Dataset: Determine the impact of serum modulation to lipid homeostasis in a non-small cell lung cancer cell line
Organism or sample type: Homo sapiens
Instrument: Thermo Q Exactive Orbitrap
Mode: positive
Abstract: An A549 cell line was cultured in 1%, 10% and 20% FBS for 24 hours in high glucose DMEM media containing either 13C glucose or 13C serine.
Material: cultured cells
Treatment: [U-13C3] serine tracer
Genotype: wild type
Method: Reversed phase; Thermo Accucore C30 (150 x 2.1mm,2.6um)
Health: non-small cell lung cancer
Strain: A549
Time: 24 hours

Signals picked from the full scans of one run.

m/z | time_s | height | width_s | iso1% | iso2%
1183.150 | 1280 | 1.5e5 | 4 | 83 | -
677.664 | 1280 | 1.5e5 | 6 | - | -
700.648 | 1280 | 1.3e5 | 6 | - | -
739.642 | 1280 | 1.2e5 | 5 | - | -
864.873 | 1280 | 8.6e4 | 14 | - | -
654.640 | 1280 | 8.0e4 | 9 | - | -
663.506 | 1280 | 7.7e4 | 4 | - | -
631.563 | 1280 | 2.9e5 | 8 | 47 | -
591.571 | 1280 | 1.3e5 | 6 | - | -
608.635 | 1280 | 1.0e5 | 6 | - | -
829.716 | 1281 | 3.5e5 | 16 | 59 | 84
859.697 | 1281 | 1.1e5 | 26 | - | -
734.687 | 1281 | 9.6e4 | 4 | - | -
961.897 | 1281 | 8.2e4 | 8 | - | -
640.651 | 1282 | 1.7e5 | 6 | 48 | -
639.647 | 1282 | 7.9e4 | 5 | - | -
1100.311 | 1283 | 1.7e5 | 5 | 210 | -
1216.385 | 1283 | 1.4e5 | 5 | 87 | 91
1378.403 | 1283 | 1.1e5 | 8 | 130 | -
724.660 | 1283 | 1.0e5 | 5 | - | -
682.634 | 1283 | 2.4e5 | 6 | 40 | -
832.725 | 1283 | 1.4e5 | 16 | - | -
638.644 | 1283 | 9.7e4 | 6 | - | -
842.736 | 1284 | 2.0e5 | 5 | 42 | -
840.728 | 1284 | 1.6e5 | 6 | 74 | -
788.894 | 1284 | 1.1e5 | 5 | 71 | -
854.699 | 1285 | 1.4e5 | 25 | - | -
864.715 | 1285 | 8.0e4 | 4 | - | -
830.663 | 1286 | 3.8e5 | 8 | 64 | -
858.694 | 1286 | 1.8e5 | 31 | - | -
698.644 | 1286 | 1.4e5 | 6 | 51 | -
808.727 | 1286 | 1.2e5 | 5 | - | -
606.601 | 1286 | 9.1e4 | 13 | - | -
718.385 | 1286 | 7.9e4 | 23 | - | -
695.702 | 1287 | 1.8e5 | 5 | - | -
616.630 | 1287 | 1.5e5 | 5 | - | -
696.705 | 1287 | 1.3e5 | 5 | - | -
688.600 | 1287 | 1.2e5 | 5 | 71 | -
572.523 | 1287 | 1.1e5 | 19 | - | -
854.651 | 1287 | 1.0e5 | 8 | - | -
614.624 | 1287 | 9.7e4 | 6 | - | -
1325.273 | 1287 | 9.5e4 | 3 | 125 | -
697.708 | 1287 | 2.8e5 | 6 | 43 | -
690.606 | 1287 | 1.8e5 | 6 | - | -
820.847 | 1288 | 1.5e5 | 10 | - | -
788.574 | 1288 | 7.7e4 | 56 | - | -
617.634 | 1289 | 8.5e4 | 5 | - | -
605.598 | 1289 | 1.9e5 | 16 | - | -
645.273 | 1289 | 1.0e5 | 64 | - | -
1137.820 | 1290 | 3.4e5 | 6 | 155 | -
821.850 | 1290 | 8.2e4 | 7 | - | -
1137.319 | 1291 | 1.5e5 | 5 | - | -
829.688 | 1291 | 8.8e4 | 25 | - | -
737.572 | 1291 | 1.9e5 | 6 | 42 | -
680.682 | 1292 | 9.2e4 | 5 | - | -
554.551 | 1293 | 1.1e5 | 15 | - | -
737.551 | 1293 | 4.3e5 | 6 | 43 | -
716.622 | 1293 | 2.8e5 | 6 | 41 | -
702.594 | 1293 | 2.5e5 | 7 | 34 | -
757.649 | 1293 | 1.3e5 | 6 | - | -
800.716 | 1293 | 1.1e5 | 6 | - | -
920.708 | 1294 | 1.5e5 | 21 | 62 | -
1290.405 | 1294 | 1.0e5 | 5 | 126 | -
856.715 | 1294 | 1.0e5 | 26 | - | -
676.660 | 1295 | 1.1e5 | 4 | - | -
839.695 | 1296 | 8.4e4 | 8 | - | -
796.702 | 1297 | 3.8e5 | 9 | 57 | 15
1174.329 | 1298 | 1.5e5 | 5 | 202 | -
801.658 | 1298 | 9.6e4 | 11 | - | -
790.837 | 1299 | 2.2e5 | 11 | 56 | -
636.656 | 1299 | 1.2e5 | 5 | - | -
554.534 | 1300 | 1.3e5 | 122 | 42 | -
674.643 | 1300 | 1.1e5 | 7 | - | -
586.540 | 1300 | 8.5e4 | 30 | - | -
675.646 | 1301 | 1.8e5 | 5 | - | -
1390.974 | 1301 | 1.3e5 | 12 | 70 | -
531.525 | 1302 | 1.4e5 | 20 | - | -
946.725 | 1302 | 8.9e4 | 16 | 76 | -
538.509 | 1303 | 8.4e4 | 90 | - | -
830.699 | 1304 | 2.4e5 | 28 | 55 | -
924.740 | 1304 | 1.0e5 | 28 | - | -
696.686 | 1304 | 8.1e4 | 10 | - | -
505.496 | 1305 | 9.8e4 | 71 | - | -
843.731 | 1305 | 3.4e5 | 16 | 63 | 81
664.660 | 1305 | 2.3e5 | 6 | - | -
665.664 | 1305 | 1.8e5 | 6 | - | -
962.911 | 1305 | 1.5e5 | 6 | 64 | -
648.655 | 1305 | 1.2e5 | 6 | 56 | -
1211.339 | 1305 | 1.1e5 | 6 | - | -
666.667 | 1306 | 3.7e5 | 6 | 46 | -
1211.838 | 1306 | 2.8e5 | 5 | 156 | -
646.650 | 1306 | 9.5e4 | 5 | 64 | -
688.649 | 1307 | 1.1e5 | 5 | - | -
1365.424 | 1307 | 1.1e5 | 5 | 106 | 85
686.641 | 1307 | 8.8e4 | 4 | - | -
423.383 | 1310 | 1.1e5 | 4 | - | -
589.517 | 1310 | 3.4e5 | 6 | 42 | -
311.294 | 1310 | 1.9e5 | 7 | - | -
283.263 | 1310 | 1.6e5 | 6 | - | -
661.613 | 1310 | 1.0e5 | 5 | - | -
